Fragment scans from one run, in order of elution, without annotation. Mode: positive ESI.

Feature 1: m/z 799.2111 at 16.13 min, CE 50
654.3661 999
783.0480 659
538.2353 585
767.4408 585
553.3039 536

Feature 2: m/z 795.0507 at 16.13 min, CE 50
777.4019 999
602.6901 789

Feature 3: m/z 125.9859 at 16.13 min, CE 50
108.0444 999
84.9598 875
87.2471 560
109.5666 537
73.8389 516
54.6400 491

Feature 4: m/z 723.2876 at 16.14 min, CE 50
5469.6050 999
1875.7642 964

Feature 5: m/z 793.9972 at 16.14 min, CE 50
110.0714 999
84.0806 520
576.7165 360
782.2676 321
132.1384 307

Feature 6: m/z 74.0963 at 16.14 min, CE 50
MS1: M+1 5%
74.0964 999
46.0651 107

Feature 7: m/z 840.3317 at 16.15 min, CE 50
767.4401 999
654.3593 943
822.7131 671
639.8348 521

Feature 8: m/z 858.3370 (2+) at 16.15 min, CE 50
1264.6796 999
228.4352 970
159.0924 953
185.1652 943
209.1019 880
169.0965 845
1316.7166 843
201.1244 793
216.0996 786
195.0873 770

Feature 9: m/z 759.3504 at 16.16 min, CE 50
757.7509 999
504.9123 696

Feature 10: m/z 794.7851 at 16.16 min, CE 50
110.0711 999
84.0807 732
452.0967 545
126.0373 488
435.7809 443
280.7857 440
442.3103 416

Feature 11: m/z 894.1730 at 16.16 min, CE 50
654.3608 999
449.2526 625
888.9662 607
686.3721 523

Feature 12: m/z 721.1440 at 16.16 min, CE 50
440.3232 999
430.3861 891
532.2605 874

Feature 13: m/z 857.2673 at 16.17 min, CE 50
551.3131 999

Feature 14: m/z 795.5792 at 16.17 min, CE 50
110.0713 999
84.0807 856
320.3909 433
261.3043 422
274.7801 408
288.7344 391
325.0918 359

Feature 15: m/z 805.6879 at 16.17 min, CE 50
805.7458 999
1969.6493 437
1054.5891 406

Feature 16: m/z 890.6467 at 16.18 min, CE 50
767.4402 999
654.3561 959
553.3096 426
768.4454 392
655.3596 372
820.4855 347
866.5120 332
749.4442 302
813.4221 285
772.4265 257
467.1888 253
726.3894 248
867.5006 246
772.9272 241

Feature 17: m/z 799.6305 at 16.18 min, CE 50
767.4353 999
654.3556 750
477.2512 549
750.4359 544
553.3192 525

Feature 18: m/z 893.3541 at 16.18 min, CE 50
654.3583 999
767.4489 917
553.3118 591
784.4670 512
538.2246 397
768.4499 378
742.4077 358
655.3677 326

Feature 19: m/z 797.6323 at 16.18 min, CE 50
654.3592 999
767.4462 917
553.3100 613
768.4413 424
467.1870 416
637.3215 410
772.9249 360
749.4361 335
554.2949 305
727.9116 303
795.4180 298
791.4254 295
655.3569 292
538.2250 262

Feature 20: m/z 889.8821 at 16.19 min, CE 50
767.4509 999
654.3657 488
768.4557 454

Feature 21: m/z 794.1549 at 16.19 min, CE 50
110.0713 999
86.0966 654
84.0810 468
586.0083 419
778.6597 411
322.3885 362
94.9596 361
174.1388 329

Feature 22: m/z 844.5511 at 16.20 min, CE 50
767.4435 999
443.2568 540

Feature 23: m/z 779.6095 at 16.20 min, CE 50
448.4493 999

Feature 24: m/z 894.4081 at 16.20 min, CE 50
655.3570 999
654.3627 839
484.2826 677
467.1831 672

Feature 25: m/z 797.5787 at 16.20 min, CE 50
767.4379 999
654.3586 739
524.2532 487
768.4455 478
553.3094 422
772.4225 420
467.1884 417
749.4487 414
637.3370 373
772.9279 347
750.4599 336
466.2772 325
400.1589 298
636.8496 293

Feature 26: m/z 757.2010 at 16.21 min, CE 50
654.3608 999
553.3116 618
655.3638 589
538.2274 546
708.3465 395
742.3898 367
656.3660 361
749.4290 321
412.2234 312
550.3146 305
458.2409 293
637.3353 287
423.2038 275
595.3537 274

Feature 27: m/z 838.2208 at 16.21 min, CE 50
110.0713 999
120.0807 713
129.1017 516
681.0153 379

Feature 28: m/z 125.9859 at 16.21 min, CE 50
108.0447 999
84.9601 712
75.0953 475
116.9957 456

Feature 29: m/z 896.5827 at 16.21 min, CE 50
894.4305 999
742.3771 990
604.7745 934

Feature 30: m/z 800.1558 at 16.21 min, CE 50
794.9028 999
755.8589 896
772.4116 716
686.0232 705
654.3597 697
767.4419 650

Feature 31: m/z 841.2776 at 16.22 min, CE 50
767.4415 999
654.3562 900
553.3091 495
768.4451 439
772.4269 338
820.4805 326
637.3337 317
655.3628 305
772.9282 291
749.4442 281
467.1891 277
656.3683 269
524.2490 256
538.2288 231

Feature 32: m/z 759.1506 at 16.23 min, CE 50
564.2645 999

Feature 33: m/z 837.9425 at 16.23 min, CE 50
110.0714 999
129.1021 368
228.4171 364
88.7832 282
176.3107 268
207.6188 248

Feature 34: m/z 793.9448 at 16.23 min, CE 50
84.0809 999
110.0714 795
300.1030 475
129.1025 473
472.4751 472
86.0961 449
280.3039 442
413.9937 415

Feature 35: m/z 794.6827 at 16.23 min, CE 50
84.0807 999
110.0712 916
120.0809 439
766.5009 360
86.0964 351
527.5905 327
519.4801 304

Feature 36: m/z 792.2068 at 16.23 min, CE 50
110.0712 999
708.3260 607
84.0808 579
83.1499 452
86.3039 444

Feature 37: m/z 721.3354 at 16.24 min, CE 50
768.4495 999
731.1235 818

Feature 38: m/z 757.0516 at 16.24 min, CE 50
654.3613 999
553.3157 726
637.3345 445
656.3635 391
467.1883 321
685.0334 316
700.6183 266
400.1657 253
468.1931 252

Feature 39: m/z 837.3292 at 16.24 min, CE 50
110.0713 999
129.1013 534
147.9747 240
120.0809 237

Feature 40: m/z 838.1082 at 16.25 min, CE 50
110.0714 999
129.1024 674
383.8143 420
325.2752 334
180.1113 332
314.9929 318
708.7216 317

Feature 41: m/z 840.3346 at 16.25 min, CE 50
767.4509 999
654.3567 888
526.2669 598

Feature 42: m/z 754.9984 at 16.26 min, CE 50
706.1365 999
281.1451 872

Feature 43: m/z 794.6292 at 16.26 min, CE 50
110.0713 999
86.0959 623
84.0805 512
358.2560 322

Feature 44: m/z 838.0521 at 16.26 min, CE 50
110.0714 999
120.0805 510
592.3140 349
356.7498 334
482.2294 325
119.8902 313

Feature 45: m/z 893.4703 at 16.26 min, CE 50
654.3588 999
767.4477 694
768.4460 531
772.9252 492
890.7026 478
524.2490 432
883.0059 379
637.3299 361
553.3234 330
578.3230 314

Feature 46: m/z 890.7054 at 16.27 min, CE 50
654.3575 999
767.4421 977
768.4491 467
553.3115 450
866.4993 443
820.4795 378
655.3574 374
772.4279 324
749.4353 318
467.1898 318
554.2984 280
637.3315 274
524.2471 272
445.2086 265

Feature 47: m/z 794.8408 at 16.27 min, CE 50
110.0708 999
84.0805 751
445.3610 502
464.4244 486
406.2949 420

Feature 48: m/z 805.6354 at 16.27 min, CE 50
457.5037 999
403.8894 920

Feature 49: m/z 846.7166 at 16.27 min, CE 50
430.4860 999
620.4101 777
418.1952 749
638.6509 742

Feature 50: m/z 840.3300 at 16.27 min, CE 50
767.4531 999
655.3462 755

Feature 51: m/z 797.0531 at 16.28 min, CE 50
654.3613 999
767.4418 966
553.3112 540
637.3255 414
467.1885 407
768.4413 389
749.4427 343
655.3584 309
693.3871 301
554.2913 276
772.4277 275
621.3454 268
466.2790 251
538.2245 240

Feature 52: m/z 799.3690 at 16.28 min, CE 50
767.4388 999
654.3543 768
400.1635 584
553.3087 579

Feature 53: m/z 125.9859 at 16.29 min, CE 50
84.9598 999
108.0447 903
44.4235 710
108.6531 623
101.4369 562

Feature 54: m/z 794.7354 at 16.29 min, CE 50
110.0713 999
84.0805 433
86.0964 406
544.6890 368
299.7598 322

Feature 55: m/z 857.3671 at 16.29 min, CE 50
857.3632 999
661.9155 616
506.7945 592
761.4346 581
790.4838 553

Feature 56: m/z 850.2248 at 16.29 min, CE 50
767.4573 999

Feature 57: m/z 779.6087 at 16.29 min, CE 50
769.9791 999

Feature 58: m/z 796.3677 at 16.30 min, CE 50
793.2220 999
767.4490 633

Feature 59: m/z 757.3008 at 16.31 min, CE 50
654.3588 999
538.2268 462
749.4459 399
467.1865 352
553.3094 346
637.3079 345
445.2050 337
655.3633 317
636.8381 314
441.1925 313
476.2559 291
607.3524 290
669.3588 288
656.3580 255

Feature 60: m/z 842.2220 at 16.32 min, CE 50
767.4468 999
654.3621 688
655.3629 581
553.3044 444
768.4422 432
820.4883 432
773.4211 317
451.7415 278

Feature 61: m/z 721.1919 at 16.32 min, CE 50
423.0526 999

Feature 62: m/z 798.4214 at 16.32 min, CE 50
772.9226 999

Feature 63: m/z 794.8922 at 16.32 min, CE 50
110.0711 999
84.0804 607
129.1026 586
333.2755 522
87.9367 464

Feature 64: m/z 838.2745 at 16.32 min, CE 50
110.0715 999
120.0799 278
341.2813 247
129.1027 243
142.9016 217

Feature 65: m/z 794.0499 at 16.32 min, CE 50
110.0713 999
84.0803 722
86.0963 671
607.8408 546
100.0468 520

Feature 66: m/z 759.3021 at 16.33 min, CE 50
654.3595 999
728.4060 786

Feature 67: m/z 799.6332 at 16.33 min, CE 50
797.6239 999
553.3193 745

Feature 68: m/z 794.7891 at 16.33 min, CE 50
84.0806 999
110.0712 894
228.4278 868
93.5429 808
120.0812 714
89.6571 604
86.5217 601

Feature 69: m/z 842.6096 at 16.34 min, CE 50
654.3598 999
767.4513 851
400.1618 623

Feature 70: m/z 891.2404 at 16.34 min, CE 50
654.3579 999
767.4405 954
553.3116 623
655.3597 511
866.5114 450
637.3314 429
768.4442 420
820.4857 415
467.1888 391
772.4279 385
749.4504 373
524.2459 331
795.4243 306
484.2860 302

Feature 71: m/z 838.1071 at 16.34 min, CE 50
110.0714 999
120.0801 492
689.3691 484
312.6725 394
200.2415 386

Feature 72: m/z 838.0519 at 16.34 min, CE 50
110.0712 999
120.0810 497
241.7847 390
465.2039 372
92.8775 369
215.9222 360
253.9817 348

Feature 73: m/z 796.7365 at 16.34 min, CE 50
767.4393 999
654.3528 977
553.3093 697
400.1619 475
637.3284 443
467.1868 414
524.2411 393
538.2238 371
749.4404 348
796.7282 347
772.4241 340
693.3755 305
466.2760 304
497.2201 292

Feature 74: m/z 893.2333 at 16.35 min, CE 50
654.3608 999
767.4408 763
655.3638 662
553.3103 569
797.4176 549
820.4783 487
866.5095 466
853.4613 422
821.4911 388
417.2171 385

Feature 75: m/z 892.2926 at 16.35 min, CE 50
767.4471 999
654.3588 815
553.3026 790
823.4284 707
768.4500 613
821.4576 593
797.4089 527

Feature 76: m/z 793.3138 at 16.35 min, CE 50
374.3731 999
93.9306 928
427.8359 807
139.0210 785

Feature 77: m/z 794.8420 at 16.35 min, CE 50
766.2903 999

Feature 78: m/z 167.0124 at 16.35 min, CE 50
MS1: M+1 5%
84.9596 999
42.8733 101
69.2181 84
41.1915 82
46.2240 75
46.0854 74
46.7365 73
49.5612 71
43.6115 68

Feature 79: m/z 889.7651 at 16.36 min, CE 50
654.3607 999
767.4520 980
610.9906 872
470.6694 776

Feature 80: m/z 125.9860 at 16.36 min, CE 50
108.0441 999
84.9597 710
84.2195 456
66.8304 445

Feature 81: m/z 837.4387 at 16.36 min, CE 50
110.0715 999
129.1025 676
120.0813 292
236.8898 277

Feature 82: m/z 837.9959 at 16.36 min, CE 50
110.0714 999
228.4292 356
94.2353 339
191.9157 309
358.6385 301

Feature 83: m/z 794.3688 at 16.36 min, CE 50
84.0807 999
110.0712 963
120.0812 413
129.1030 394

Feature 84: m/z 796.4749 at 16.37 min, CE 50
654.3591 999
767.4487 830
637.3438 642
726.3783 465
553.3123 462
667.3619 423
466.2808 404
793.0154 393
655.3677 341
768.4321 328
476.2552 311
711.8591 308
514.2636 302
434.9554 269

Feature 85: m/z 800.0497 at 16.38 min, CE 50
654.3600 999

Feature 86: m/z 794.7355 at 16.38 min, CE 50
110.0714 999
84.0803 566
86.0965 519
316.9924 462
120.0816 398

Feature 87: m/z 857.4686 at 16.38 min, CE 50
630.3265 999
588.5586 723

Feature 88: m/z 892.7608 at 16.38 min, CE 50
767.4368 999
654.3574 787
749.4471 617
737.3820 568
887.6985 527
726.3911 495
553.3106 442
528.2761 420
656.3730 409
463.2008 401

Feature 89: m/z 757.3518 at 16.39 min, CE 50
654.3571 999
467.1864 387
553.3107 319
749.4329 303
751.4012 266
620.8502 254
637.3312 237
656.3633 221
664.3562 219
631.3390 210
655.3670 206
586.0819 201
554.2831 199
469.2543 167

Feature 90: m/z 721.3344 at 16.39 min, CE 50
719.7679 999
654.3598 907
419.8474 500

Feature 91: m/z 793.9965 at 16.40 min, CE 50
86.0963 999
110.0711 874
509.4408 867
125.1015 820

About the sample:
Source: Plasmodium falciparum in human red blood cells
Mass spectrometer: Thermo Orbitrap Exploris 240
Treatment: vehicle (DMSO)
Time: 8 h
Strain: PfD7-GFP
Health: infected
Material: red blood cells
Sample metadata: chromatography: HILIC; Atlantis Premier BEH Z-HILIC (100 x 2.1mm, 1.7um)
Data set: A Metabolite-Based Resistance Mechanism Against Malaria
